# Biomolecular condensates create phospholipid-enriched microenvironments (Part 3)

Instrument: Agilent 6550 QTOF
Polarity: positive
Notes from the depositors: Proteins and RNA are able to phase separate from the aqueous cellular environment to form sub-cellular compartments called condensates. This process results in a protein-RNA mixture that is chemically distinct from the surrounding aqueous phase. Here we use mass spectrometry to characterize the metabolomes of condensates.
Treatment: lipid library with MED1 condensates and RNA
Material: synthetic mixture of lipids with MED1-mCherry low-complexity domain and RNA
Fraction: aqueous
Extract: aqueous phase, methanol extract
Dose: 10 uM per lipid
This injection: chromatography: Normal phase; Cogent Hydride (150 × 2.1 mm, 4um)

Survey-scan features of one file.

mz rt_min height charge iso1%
132.066 10.90 2.0e5 - -
247.093 10.90 7.5e4 - -
235.093 11.01 3.0e6 1 9
187.072 11.08 1.3e6 1 8
570.360 11.08 4.0e4 2 61
249.109 11.11 3.2e5 1 11
177.087 11.23 2.3e5 - -
592.373 11.23 7.6e4 2 59
191.103 11.28 5.7e4 - -
178.107 11.28 5.3e4 - -
384.215 11.28 4.6e4 - -
351.152 11.31 7.6e5 1 14
118.086 11.31 3.2e5 1 6
335.233 11.33 4.9e4 - -
351.228 11.41 2.1e5 - -
614.386 11.43 8.3e4 2 63
295.204 11.43 4.0e4 - -
208.046 11.49 4.0e4 - -
352.231 11.51 4.5e4 - -
369.257 11.57 5.0e4 - -
636.400 11.64 7.4e4 2 67
191.103 11.71 2.0e5 1 9
370.164 11.72 4.5e6 1 15
428.216 11.72 1.3e5 1 19
448.141 11.74 3.3e5 1 21
184.074 11.74 4.5e4 - -
658.413 11.87 6.4e4 2 69
368.255 11.92 2.0e5 - -
412.281 11.92 8.9e4 - -
59.060 11.94 2.9e5 - -
277.191 11.95 2.4e5 1 19
177.088 12.00 1.2e6 1 7
148.097 12.02 1.7e5 - -
294.205 12.04 7.8e4 - -
680.426 12.04 5.4e4 2 68
365.167 12.05 2.0e5 - -
205.119 12.14 1.5e5 - -
702.439 12.24 4.1e4 2 73
283.214 12.29 5.7e4 - -
184.134 12.30 5.9e4 - -
